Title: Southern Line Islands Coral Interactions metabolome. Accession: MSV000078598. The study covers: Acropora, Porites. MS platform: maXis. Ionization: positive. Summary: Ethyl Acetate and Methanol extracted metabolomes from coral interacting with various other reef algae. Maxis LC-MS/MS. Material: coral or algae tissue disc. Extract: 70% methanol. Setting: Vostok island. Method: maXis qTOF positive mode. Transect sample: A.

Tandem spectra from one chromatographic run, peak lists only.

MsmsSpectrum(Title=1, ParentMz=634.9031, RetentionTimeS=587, ions={192.143: 0.20, 193.116: 0.23, 195.146: 0.25, 226.951: 1.00, 239.804: 0.26, 261.949: 0.24, 263.126: 0.20, 267.180: 0.21, 270.319: 0.25, 277.142: 0.21, 279.214: 0.19, 281.209: 0.20, 288.191: 0.19, 291.128: 0.18, 291.227: 0.19, 325.239: 0.20, 348.257: 0.18, 351.794: 0.27, 362.924: 0.58, 369.238: 0.23, 377.023: 0.19, 396.868: 0.21, 408.253: 0.21, 420.354: 0.36, 423.936: 0.20, 429.136: 0.20, 430.904: 0.35, 431.775: 0.21, 466.534: 0.25, 495.061: 0.23, 565.307: 0.19, 573.476: 0.20, 631.536: 0.20, 632.464: 0.26, 632.503: 0.20, 633.156: 0.19})

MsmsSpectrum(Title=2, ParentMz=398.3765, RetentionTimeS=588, ions={100.073: 0.18, 111.116: 0.20, 114.090: 1.00, 127.107: 0.22, 137.145: 0.27, 158.095: 0.28, 165.050: 0.23, 199.091: 0.26, 207.144: 0.35, 212.231: 0.29, 216.922: 0.18, 223.830: 0.19, 235.132: 0.18, 247.011: 0.18, 252.266: 0.21, 265.170: 0.21, 276.162: 0.18, 280.295: 0.43, 281.303: 0.24, 282.311: 0.37, 288.170: 0.23, 289.144: 0.23, 294.322: 0.19, 296.331: 0.38, 298.307: 0.35, 308.188: 0.20, 311.288: 0.19, 313.176: 0.18, 338.334: 0.21, 339.168: 0.24, 339.358: 0.20, 343.234: 0.23, 355.146: 0.25, 357.205: 0.18, 380.380: 0.23, 396.409: 0.29})

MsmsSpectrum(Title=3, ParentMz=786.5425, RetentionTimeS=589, ions={122.058: 0.36, 158.961: 0.34, 176.136: 0.34, 177.109: 0.37, 184.079: 0.29, 203.124: 0.29, 207.135: 0.34, 226.948: 1.00, 227.953: 0.29, 235.129: 0.29, 242.922: 0.62, 275.266: 0.31, 301.132: 0.29, 346.166: 0.54, 351.181: 0.32, 362.927: 0.77, 391.233: 0.29, 392.221: 0.33, 398.355: 0.31, 412.975: 0.30, 420.345: 0.32, 428.278: 0.32, 434.304: 0.32, 447.906: 0.32, 447.957: 0.30, 463.426: 0.29, 466.527: 0.91, 467.544: 0.38, 478.975: 0.29, 566.911: 0.40, 587.395: 0.34, 670.422: 0.29, 719.420: 0.29, 783.014: 0.30, 783.580: 0.39, 784.563: 0.59})

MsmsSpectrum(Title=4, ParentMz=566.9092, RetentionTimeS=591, ions={123.081: 0.12, 123.131: 0.10, 139.114: 0.10, 158.962: 0.38, 165.129: 0.10, 172.102: 0.10, 177.110: 0.12, 211.223: 0.15, 226.949: 1.00, 230.927: 0.12, 237.109: 0.13, 239.869: 0.11, 254.295: 0.11, 268.333: 0.14, 271.272: 0.10, 277.242: 0.11, 282.316: 0.53, 284.300: 0.11, 297.908: 0.12, 303.274: 0.10, 342.295: 0.11, 345.980: 0.10, 359.244: 0.12, 407.284: 0.11, 464.529: 0.10, 501.441: 0.13, 509.325: 0.18, 520.579: 0.32, 521.580: 0.28, 548.568: 0.18, 563.316: 0.14, 563.366: 0.14, 564.375: 0.20, 564.588: 0.11, 564.643: 0.20, 565.348: 0.12})

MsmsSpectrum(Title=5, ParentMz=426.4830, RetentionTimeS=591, ions={111.078: 0.31, 131.001: 0.43, 133.105: 0.36, 136.084: 0.51, 177.171: 0.32, 181.078: 0.31, 183.066: 0.34, 184.209: 0.33, 188.202: 0.34, 191.184: 0.48, 193.077: 0.44, 193.196: 0.38, 198.225: 0.37, 224.036: 0.39, 226.246: 0.76, 230.052: 0.33, 230.252: 0.37, 233.120: 0.33, 235.131: 0.34, 245.094: 0.35, 254.284: 0.66, 255.282: 0.32, 258.289: 0.49, 269.306: 0.33, 277.146: 0.46, 282.317: 0.68, 292.114: 0.33, 303.309: 0.36, 311.187: 0.40, 341.154: 0.37, 344.187: 0.33, 371.172: 0.43, 381.181: 0.33, 408.453: 1.00, 423.219: 0.33, 424.485: 0.69})

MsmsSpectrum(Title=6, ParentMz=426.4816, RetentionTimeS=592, ions={99.078: 0.37, 109.102: 0.44, 123.077: 0.39, 123.116: 0.39, 135.125: 0.60, 151.096: 0.36, 162.065: 0.34, 173.175: 0.36, 186.217: 0.47, 198.215: 0.77, 199.227: 0.36, 215.121: 0.37, 222.110: 0.45, 226.254: 1.00, 239.167: 0.88, 255.111: 0.36, 255.292: 0.34, 258.274: 0.56, 263.123: 0.38, 287.152: 0.61, 291.150: 0.39, 297.346: 0.36, 298.315: 0.48, 304.094: 0.35, 309.158: 0.36, 339.158: 0.35, 341.251: 0.37, 351.172: 0.40, 359.218: 0.35, 367.207: 0.35, 372.159: 0.48, 387.179: 0.42, 408.343: 0.36, 408.460: 0.51, 415.160: 0.37, 424.234: 0.34})

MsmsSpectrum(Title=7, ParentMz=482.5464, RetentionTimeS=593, ions={254.285: 0.09, 255.287: 0.04, 258.278: 0.06, 464.517: 0.07, 480.293: 0.04, 480.549: 1.00})

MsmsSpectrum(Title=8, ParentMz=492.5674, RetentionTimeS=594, ions={108.049: 0.36, 109.099: 0.39, 111.127: 0.46, 123.037: 0.37, 151.147: 0.47, 153.059: 0.49, 158.963: 0.37, 161.129: 0.38, 163.147: 0.41, 181.048: 0.41, 186.095: 0.42, 216.921: 0.42, 251.089: 0.43, 256.279: 0.35, 263.131: 0.42, 270.311: 0.37, 277.176: 0.36, 302.150: 0.47, 304.222: 0.42, 307.163: 0.41, 329.330: 0.39, 330.878: 0.47, 361.145: 0.46, 362.159: 0.36, 387.292: 0.42, 406.800: 0.36, 417.361: 0.48, 423.223: 0.41, 428.367: 0.42, 430.239: 0.35, 432.413: 0.37, 473.349: 0.39, 489.349: 0.56, 490.330: 0.36, 490.433: 0.47, 490.528: 1.00})

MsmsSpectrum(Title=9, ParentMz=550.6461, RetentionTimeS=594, ions={119.084: 0.54, 121.096: 0.54, 123.050: 0.73, 143.034: 0.66, 158.961: 0.52, 172.108: 0.57, 182.090: 0.52, 183.100: 0.58, 184.883: 0.67, 211.091: 0.53, 219.101: 1.00, 236.901: 0.56, 253.134: 0.59, 261.219: 0.54, 263.130: 0.54, 264.957: 0.61, 278.135: 0.57, 281.134: 0.58, 309.207: 0.56, 320.262: 0.53, 321.158: 0.62, 335.226: 0.53, 358.152: 0.59, 389.245: 0.61, 393.214: 0.61, 405.251: 0.53, 418.981: 0.52, 423.215: 0.52, 492.553: 0.85, 503.325: 0.53, 523.820: 0.65, 531.547: 0.56, 547.329: 0.65, 547.855: 0.56, 548.316: 0.61, 548.323: 0.57})

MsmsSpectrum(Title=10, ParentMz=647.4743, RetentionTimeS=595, ions={108.086: 0.26, 136.121: 0.24, 158.961: 0.45, 165.099: 0.26, 166.948: 0.23, 176.047: 0.28, 183.064: 0.27, 226.947: 0.53, 254.281: 0.22, 311.012: 0.24, 311.177: 0.21, 319.148: 0.27, 347.172: 0.21, 347.274: 0.22, 355.286: 0.23, 360.339: 0.22, 364.283: 0.22, 367.180: 0.27, 373.153: 0.23, 395.256: 0.22, 431.354: 0.21, 435.202: 0.21, 447.306: 0.24, 447.373: 0.21, 463.420: 0.21, 491.336: 0.28, 511.439: 0.24, 536.332: 0.29, 539.094: 0.24, 542.408: 0.22, 583.409: 0.22, 623.755: 0.26, 644.500: 0.33, 644.516: 0.25, 645.455: 0.28, 645.513: 1.00})

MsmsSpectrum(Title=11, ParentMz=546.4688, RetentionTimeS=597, ions={109.026: 0.19, 116.054: 0.18, 121.099: 0.18, 159.117: 0.19, 175.110: 0.19, 181.119: 0.20, 189.118: 0.20, 189.173: 0.18, 209.113: 1.00, 219.135: 0.37, 223.092: 0.20, 270.315: 0.31, 275.092: 0.20, 293.136: 0.18, 293.289: 0.18, 318.892: 0.22, 332.178: 0.23, 345.200: 0.18, 347.162: 0.19, 350.806: 0.18, 360.324: 0.29, 361.163: 0.18, 415.390: 0.18, 429.272: 0.18, 432.259: 0.20, 479.419: 0.25, 485.352: 0.18, 491.309: 0.18, 502.496: 0.18, 519.369: 0.19, 543.421: 0.29, 543.515: 0.18, 544.410: 0.24, 544.429: 0.24, 544.449: 0.23, 544.462: 0.18})

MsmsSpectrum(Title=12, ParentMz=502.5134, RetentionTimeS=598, ions={95.062: 0.63, 97.091: 0.56, 123.037: 0.54, 158.961: 1.00, 161.101: 0.52, 163.068: 0.48, 165.089: 0.56, 175.952: 0.52, 215.118: 0.60, 226.959: 0.81, 228.951: 0.48, 245.110: 0.53, 252.225: 0.64, 254.138: 0.58, 277.136: 0.51, 279.197: 0.56, 301.035: 0.60, 322.867: 0.58, 329.192: 0.60, 331.252: 0.78, 332.251: 0.51, 349.116: 0.49, 350.169: 0.51, 371.203: 0.54, 375.213: 0.48, 390.258: 0.52, 425.339: 0.65, 427.267: 0.48, 430.325: 0.49, 431.337: 0.51, 437.230: 1.00, 442.316: 0.52, 459.290: 0.59, 486.388: 0.65, 499.401: 0.49, 500.506: 0.98})
